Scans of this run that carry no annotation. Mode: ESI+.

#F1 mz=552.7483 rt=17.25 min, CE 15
strong (>30%): 103.9054 119.0348 304.7957 307.0472 324.8255 328.7686 354.8047 361.7212 364.7578 369.7357 374.7490 383.3995 393.7540 409.7162 411.7851 426.7401 454.6891 456.7253 469.7130 473.7640 490.7800 492.7670

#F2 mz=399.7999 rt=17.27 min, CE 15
strong (>30%): 134.9955 147.0645 164.9314 193.8494 205.8482 208.9327 234.9890 248.8299 257.8198 267.8430 280.8754 287.8523 295.8047 296.8055 312.8343 326.7986 338.7625 339.8063 354.8046 356.7471 375.8158 385.8077

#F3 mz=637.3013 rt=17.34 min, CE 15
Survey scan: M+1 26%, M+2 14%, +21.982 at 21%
strong (>30%): 150.9972 250.0967 287.2114 297.1355 351.0151 362.8617 377.0540 397.7103 404.7563 406.1075 457.3506 517.8794 523.6971 524.7256 528.4568 534.7281 547.6750 569.6905 571.6693 577.7427 589.7386 600.6531

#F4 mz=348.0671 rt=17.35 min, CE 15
strong (>30%): 136.0618 204.8328
medium (5-30%): 136.1663 169.0546 194.8760 201.8105 201.8292 206.8269 212.8316 217.1266 220.8288 222.8460 226.7971 240.8486 248.8230 248.8322 266.8264 266.8352 269.9559 285.8340 300.9048 311.8423

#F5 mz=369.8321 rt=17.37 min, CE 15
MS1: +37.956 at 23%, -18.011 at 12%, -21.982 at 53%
strong (>30%): 101.9557 156.9701 172.9385 213.8648 228.8595 232.8410 242.1016 244.7985 246.8206 255.1506 264.8038 265.1867 265.8054 269.8479 274.0721 288.3125 290.0760 291.8040 293.8159 303.1648 310.8438 346.7492

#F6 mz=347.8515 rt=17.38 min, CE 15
strong (>30%): 136.0614 158.9308 174.8958 202.8371 204.8312 204.8372 266.8340 267.8480 287.8484
medium (5-30%): 132.9039 150.9152 175.9791 183.9348 189.8718 195.9240 245.1363 257.8268 267.0334 283.8359 293.8277 307.8658 332.9514

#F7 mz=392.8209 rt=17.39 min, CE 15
strong (>30%): 156.8911 159.8768 234.8288 240.8817 258.8280 260.7894 260.8264 274.8419 281.8618 327.2336 331.8279
medium (5-30%): 188.8604 200.8214 257.8563 258.8193 269.7941 274.7975 288.8100 300.8997 356.6833 359.2023 363.1907

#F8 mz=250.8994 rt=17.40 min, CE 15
strong (>30%): 115.8966 133.9086 151.9223 208.0957 244.0280

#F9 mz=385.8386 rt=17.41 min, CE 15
strong (>30%): 120.0010 206.8308 206.8512 211.8497 224.8364 228.8555 232.9091 249.1126 255.8508 256.8503 257.8504 264.8477 274.8586 277.8351 279.8403 323.8279 329.7986 330.8218 341.8436 342.8223 344.7984 357.8414

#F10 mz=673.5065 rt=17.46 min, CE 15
strong (>30%): 286.0672 293.3102 382.7443 417.2346 424.7366 433.7428 449.9610 456.6983 465.0483 508.2088 524.8817 533.4802 537.4161 546.0333 546.5942 547.6801 558.6875 567.6769 568.6369 570.1705 633.2794 670.3478

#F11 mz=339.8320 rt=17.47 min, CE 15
strong (>30%): 120.8831 131.9034 132.9038 164.9324 172.8669 179.0441 186.8276 189.8444 191.8420 194.0134 204.8988 222.9733 225.8928 247.8892 252.9531 264.8008 271.1634 274.0659 282.8256 284.7971 309.8155 324.7545

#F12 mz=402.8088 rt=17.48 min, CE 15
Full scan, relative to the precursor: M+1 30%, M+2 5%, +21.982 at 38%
strong (>30%): 194.8822 198.8772 200.8234 211.2338 217.8619 229.7871 234.8587 249.8050 250.8143 256.8003 268.9142 273.2368 281.8627 288.7594 296.8146 297.7926 313.8282 318.7643 324.7939 339.3777 357.7845 369.7918

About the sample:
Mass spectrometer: Waters SYNAPT G2-S
